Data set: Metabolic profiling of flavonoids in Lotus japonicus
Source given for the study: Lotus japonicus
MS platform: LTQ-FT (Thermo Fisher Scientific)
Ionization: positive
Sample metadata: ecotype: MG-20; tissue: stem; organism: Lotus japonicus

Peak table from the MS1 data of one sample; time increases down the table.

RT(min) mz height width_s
49.05 391.285 8.6e3 19
49.05 810.878 5.8e3 108
49.11 562.359 6.8e3 63
49.17 540.947 1.7e4 119
49.17 380.027 8.4e3 39
49.17 224.735 7.4e3 60
49.17 367.572 4.9e3 59
49.23 374.562 2.8e4 1240
49.23 272.191 1.2e4 22
49.23 1120.687 6.9e3 53
49.23 224.739 3.4e3 37
49.30 374.565 2.5e4 310
49.30 374.894 1.9e4 664
49.30 1115.337 1.5e4 23
49.30 613.322 1.4e4 81
49.30 552.354 1.3e4 37
49.30 561.858 1.0e4 206
49.30 281.171 9.3e3 130
49.30 551.343 8.2e3 85
49.30 207.159 7.9e3 49
49.30 367.230 7.5e3 101
49.30 559.354 6.1e3 166
49.30 224.935 4.0e3 24
49.36 471.347 2.4e4 9
49.36 665.390 2.4e4 15
49.36 526.741 2.1e4 22
49.36 647.380 1.6e4 19
49.36 1297.164 1.1e4 26
49.36 269.095 9.3e3 20
49.41 324.501 2.1e4 15
49.41 324.504 2.0e4 15
49.41 538.183 2.0e4 15
49.41 324.499 1.9e4 15
49.41 1129.439 1.8e4 22
49.41 405.459 1.6e4 79
49.41 995.450 1.5e4 15
49.41 521.157 1.4e4 19
49.41 1070.494 1.4e4 12
49.41 453.336 1.2e4 15
49.41 1045.334 9.4e3 19
49.41 243.375 9.0e3 12
49.41 280.922 9.0e3 153
49.41 243.377 7.4e3 15
49.41 559.863 5.8e3 30
49.41 1103.216 5.8e3 20
49.41 1101.757 4.4e3 32
49.45 378.029 2.2e4 19
49.45 681.314 2.0e4 15
49.45 1101.629 6.8e3 70
49.45 324.833 5.8e3 26
49.45 562.366 4.7e3 109
49.50 1045.522 1.1e4 22
49.50 203.095 6.7e3 52
49.55 559.865 7.1e3 30
49.55 1123.796 6.6e3 28
49.61 540.613 2.5e4 48
49.61 304.641 2.5e4 20
49.61 1124.613 1.8e4 21
49.61 280.920 1.4e4 250
49.61 381.036 9.8e3 51
49.61 224.186 8.5e3 30
49.61 812.422 7.8e3 59
49.61 1148.761 7.7e3 30
49.61 1123.538 7.6e3 195
49.61 1102.630 5.8e3 30
49.61 551.846 5.2e3 30
49.67 379.039 2.4e4 268
49.67 376.032 2.0e4 17
49.67 609.259 1.0e4 28
49.67 207.159 7.2e3 78
49.67 270.139 4.3e3 78
49.67 367.563 4.2e3 25
49.73 1123.783 7.5e3 63
49.77 728.241 2.8e4 18
49.77 294.264 2.1e4 51
49.77 559.363 1.2e4 226
49.77 733.196 9.9e3 23
49.77 224.186 8.8e3 28
49.77 649.287 7.9e3 30
49.77 224.735 7.3e3 30
49.77 270.141 4.1e3 25
49.84 1123.607 2.1e4 26
49.84 711.215 9.0e3 18
49.84 563.351 6.4e3 18
49.84 367.238 6.2e3 25
49.84 374.550 5.1e3 93
49.84 203.095 5.0e3 21
49.90 810.393 2.7e4 327
49.90 270.141 6.3e3 48
51.01 307.999 7.1e3 26
51.08 309.996 1.8e4 22
51.12 305.140 8.0e3 41
51.22 311.994 1.1e4 12
51.22 270.142 4.4e3 18
51.28 540.613 2.2e4 34
51.28 819.416 7.2e3 18
51.28 625.276 6.3e3 18
51.28 561.833 5.9e3 81
51.28 376.033 4.4e3 19
51.32 235.180 2.4e4 33
